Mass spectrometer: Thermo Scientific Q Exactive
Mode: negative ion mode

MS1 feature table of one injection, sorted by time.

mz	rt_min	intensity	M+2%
131.035	10.12	4.4e4	-
84.009	10.12	4.1e4	-
115.939	10.12	3.9e4	-
116.972	10.14	2.4e5	-
141.070	10.14	9.3e4	-
150.002	10.14	7.8e4	-
176.981	10.14	7.7e4	-
123.946	10.14	6.8e4	-
122.025	10.14	6.1e4	-
225.169	10.14	6.0e4	-
131.071	10.14	5.8e4	-
162.960	10.14	4.6e4	-
180.926	10.14	4.5e4	-
198.052	10.14	4.5e4	-
227.793	10.14	3.9e4	-
197.048	10.14	3.9e4	-
92.928	10.16	3.2e5	-
128.072	10.16	3.1e5	42
103.956	10.16	1.3e5	-
150.948	10.16	8.7e4	-
151.040	10.16	8.5e4	-
198.954	10.16	6.3e4	-
203.869	10.16	4.9e4	-
152.945	10.16	4.4e4	-
159.869	10.16	4.2e4	-
145.040	10.16	4.1e4	-
147.031	10.16	4.1e4	-
90.971	10.18	1.8e5	-
118.030	10.18	7.6e4	-
123.858	10.18	6.6e4	-
156.965	10.18	4.3e4	-
72.009	10.21	4.2e4	-
286.078	10.23	1.4e5	-
205.867	10.23	4.2e4	-
199.055	10.26	3.2e5	-
244.031	10.26	1.2e5	-
301.120	10.26	7.2e4	-
151.061	10.26	5.2e4	-
149.040	10.28	7.5e4	-
232.026	10.28	4.1e4	-
149.043	10.30	1.9e5	-
100.040	10.30	1.5e5	-
158.939	10.30	1.1e5	-
175.984	10.33	2.9e5	-
147.986	10.33	2.7e5	-
148.101	10.33	2.5e5	-
188.036	10.33	9.8e4	-
216.902	10.33	6.2e4	-
388.036	10.33	5.7e4	-
346.025	10.33	5.7e4	-
206.002	10.35	1.5e5	-
222.012	10.35	1.4e5	-
290.055	10.35	1.3e5	-
140.963	10.35	1.1e5	-
216.901	10.35	8.1e4	-
319.076	10.35	7.9e4	-
270.039	10.35	4.5e4	-
329.994	10.35	3.8e4	-
306.033	10.38	2.1e5	-
239.978	10.38	4.7e4	-
332.144	10.42	3.6e5	-
112.985	10.42	1.3e5	-
264.022	10.42	1.2e5	-
123.989	10.42	9.9e4	-
181.009	10.50	1.3e5	-
101.981	10.50	4.4e4	-
233.021	10.54	1.6e5	-
147.985	10.54	1.1e5	-
204.970	10.54	5.3e4	-
141.070	10.59	1.1e5	-
135.894	10.62	6.2e4	-
207.999	10.64	4.9e4	-
246.981	10.64	4.0e4	-
217.104	10.71	7.7e4	-
130.135	10.76	1.1e5	-
223.020	10.76	9.6e4	-
338.998	10.79	4.7e4	-
256.995	10.81	1.7e5	-
143.991	10.81	1.3e5	-
240.964	10.81	6.7e4	-
381.009	10.81	4.5e4	-
180.143	10.98	3.9e5	-
179.989	10.98	3.2e5	-
217.104	11.01	1.0e5	-
399.087	11.01	5.7e4	-
314.011	11.01	4.4e4	-
163.040	11.03	4.4e5	-
338.056	11.03	4.3e5	-
186.103	11.03	3.0e5	-
238.025	11.03	2.8e5	31
119.050	11.03	2.7e5	-
202.048	11.03	2.6e5	-
93.034	11.03	2.2e5	-
278.034	11.03	1.8e5	-
322.078	11.03	1.5e5	14
405.104	11.03	1.3e5	-
361.140	11.03	1.2e5	-
181.063	11.03	1.0e5	-
276.054	11.03	1.0e5	-
580.160	11.03	9.6e4	-
143.021	11.03	8.6e4	-
216.043	11.03	7.8e4	-
399.096	11.03	6.5e4	-
441.081	11.03	4.9e4	-
435.064	11.03	4.4e4	-
414.129	11.03	4.0e4	-
443.131	11.03	4.0e4	-
459.108	11.06	1.1e5	-
278.043	11.06	5.4e4	-
586.177	11.06	4.6e4	-
481.090	11.06	4.3e4	-
541.111	11.06	4.2e4	-
420.059	11.10	1.1e5	-
140.963	11.10	1.0e5	-
216.900	11.10	9.8e4	-
284.051	11.10	9.2e4	-
344.072	11.10	8.5e4	-
360.038	11.10	7.8e4	-
211.882	11.10	4.2e4	-
404.081	11.10	4.1e4	-
180.144	11.13	4.0e5	-
236.024	11.13	9.9e4	-
179.990	11.15	3.5e5	-
127.001	11.15	6.9e4	-
115.003	11.15	5.3e4	-
148.970	11.15	4.6e4	-
140.964	11.18	1.2e5	-
216.902	11.18	1.2e5	-
234.975	11.20	1.1e5	-
314.946	11.20	5.8e4	-
193.910	11.20	5.4e4	-
175.996	11.20	4.8e4	-
299.006	11.22	2.7e5	-
374.992	11.22	1.5e5	-
283.028	11.22	1.3e5	-
183.004	11.22	8.3e4	-
248.973	11.22	5.8e4	-
236.971	11.22	4.3e4	-
187.107	11.22	4.1e4	-
220.996	11.25	2.6e5	-
236.992	11.25	1.0e5	-
359.014	11.25	9.7e4	-
130.134	11.25	6.5e4	-
202.987	11.25	5.5e4	-
332.981	11.25	4.0e4	-
156.990	11.27	4.3e5	-
202.026	11.27	4.1e5	-
116.111	11.32	3.0e5	-
132.982	11.34	3.4e5	-
274.061	11.34	2.9e5	-
146.046	11.34	2.0e5	-
180.142	11.34	1.9e5	-
90.971	11.34	1.9e5	-
179.988	11.34	1.6e5	-
88.004	11.34	1.1e5	-
495.228	11.34	8.9e4	-
398.123	11.34	7.2e4	-
370.026	11.34	6.8e4	-
181.014	11.34	6.1e4	-
192.030	11.34	4.7e4	-
211.108	11.34	4.5e4	-
278.064	11.34	4.2e4	-
194.045	11.34	4.0e4	-
254.170	11.37	3.9e5	-
278.000	11.37	2.9e5	-
199.055	11.37	2.7e5	-
232.050	11.37	2.3e5	-
334.137	11.37	2.3e5	-
126.019	11.37	2.1e5	-
221.951	11.37	2.0e5	-
98.025	11.37	1.6e5	-
281.039	11.37	1.5e5	-
360.152	11.37	1.5e5	-
108.021	11.37	1.4e5	-
103.003	11.37	1.1e5	-
132.030	11.37	1.1e5	-
182.057	11.37	1.1e5	-
380.163	11.37	9.6e4	-
263.016	11.37	9.6e4	-
182.009	11.37	9.6e4	-
201.113	11.37	9.5e4	-
134.061	11.37	9.3e4	-
432.083	11.37	9.1e4	-
223.024	11.37	8.5e4	-
156.121	11.37	8.2e4	-
237.091	11.37	8.1e4	-
501.215	11.37	7.2e4	-
112.937	11.37	6.8e4	-
336.134	11.37	6.2e4	-
152.071	11.37	6.1e4	-
426.072	11.37	5.8e4	-
200.968	11.37	5.5e4	-
383.137	11.37	5.4e4	-
314.053	11.37	5.2e4	-
82.030	11.37	4.9e4	-
141.030	11.37	4.7e4	-
218.043	11.37	4.5e4	-
162.019	11.37	4.3e4	-
110.025	11.37	3.9e4	-
420.104	11.39	3.7e5	-
